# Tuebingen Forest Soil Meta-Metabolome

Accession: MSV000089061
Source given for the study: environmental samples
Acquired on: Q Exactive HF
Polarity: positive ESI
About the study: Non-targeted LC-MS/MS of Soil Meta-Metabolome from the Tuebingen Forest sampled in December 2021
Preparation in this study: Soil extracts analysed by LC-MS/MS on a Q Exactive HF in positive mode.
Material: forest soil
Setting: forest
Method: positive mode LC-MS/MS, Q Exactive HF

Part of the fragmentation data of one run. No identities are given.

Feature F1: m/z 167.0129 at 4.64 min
mz,intensity
57.0454,46
70.0656,26
80.9455,64
81.0704,29
84.9602,999
92.0497,30
93.0576,31
95.0857,29
98.9561,24
102.9706,119
107.0857,38
109.0650,31
115.9699,25
116.9664,197
120.9812,26
125.0599,20
125.9862,28
128.9508,57
139.9821,154
143.9970,23
144.9607,67
146.0300,22
146.9610,41
154.9692,33

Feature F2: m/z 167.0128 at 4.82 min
mz,intensity
57.0454,40
57.0704,24
70.0658,31
80.9458,59
81.0703,25
84.9602,999
92.0498,43
93.0579,39
95.0861,23
98.9558,27
102.9707,118
107.0857,45
109.0651,27
113.1072,23
114.1279,26
116.9664,191
120.9810,21
121.1015,28
123.0804,28
125.0964,20
128.9509,62
139.9822,144
143.9968,31
144.9612,62
146.0299,23
146.9610,32
154.9691,41

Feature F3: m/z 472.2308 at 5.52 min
mz,intensity
66.9596,41
74.0971,221
87.9819,45
95.0851,48
157.1013,42
207.9231,45
213.1634,198
214.1660,62
299.2000,54
300.1958,999
301.2003,200
337.6751,47
359.8370,48

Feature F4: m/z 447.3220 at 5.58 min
mz,intensity
57.0705,103
74.0970,999
80.9486,48
84.9408,42
251.1790,188
297.1841,150
315.1954,98
356.2211,66

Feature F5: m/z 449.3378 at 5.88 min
mz,intensity
57.0705,83
74.0970,999
75.1006,46
82.9451,34
149.0841,31
159.1169,40
211.1483,61
253.1953,226
254.1969,62
283.7152,32
289.1826,37
299.2013,155
303.3410,42
324.8559,32
434.3170,30

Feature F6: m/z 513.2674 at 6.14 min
mz,intensity
56.0200,49
74.0970,134
89.9564,57
218.0606,162
218.0876,154
303.3120,55
365.8674,49
441.2102,106
513.2669,999

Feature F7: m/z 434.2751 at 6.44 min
mz,intensity
57.0705,107
71.0856,35
74.0970,999
75.1002,73
84.0752,41
218.1850,246
232.1123,45

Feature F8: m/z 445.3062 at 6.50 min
mz,intensity
57.0705,126
73.0471,50
74.0970,999
75.1003,43
91.0575,65
115.0940,36
167.0563,35
211.1446,32
253.1589,257
254.1602,37
313.1800,182
341.2763,31
359.0287,48
377.1740,33

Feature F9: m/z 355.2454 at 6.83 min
mz,intensity
57.0705,80
73.0474,176
74.0970,753
91.0576,151
170.0570,76
171.1169,68
182.2318,80
220.9326,75
355.2454,999

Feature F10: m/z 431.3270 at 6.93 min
mz,intensity
57.0706,102
71.0861,31
74.0970,999
75.1002,38
90.9773,20
145.1013,28
149.0230,23
299.2005,316
300.2035,57

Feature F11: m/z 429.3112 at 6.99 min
mz,intensity
57.0705,107
74.0970,999
75.1003,39
89.0602,47
90.9770,61
91.0580,43
95.1179,23
194.1097,25
216.1203,25
218.1984,83
218.2241,56
274.0355,26
297.1841,158
298.1882,35
303.3362,38
322.8442,28
327.1957,28
348.7743,26

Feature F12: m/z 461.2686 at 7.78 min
mz,intensity
74.0971,352
77.9363,40
108.9056,44
218.9994,186
219.1380,56
303.3247,42
340.0546,39
419.2239,220
420.2204,56
442.9681,47
461.2681,999
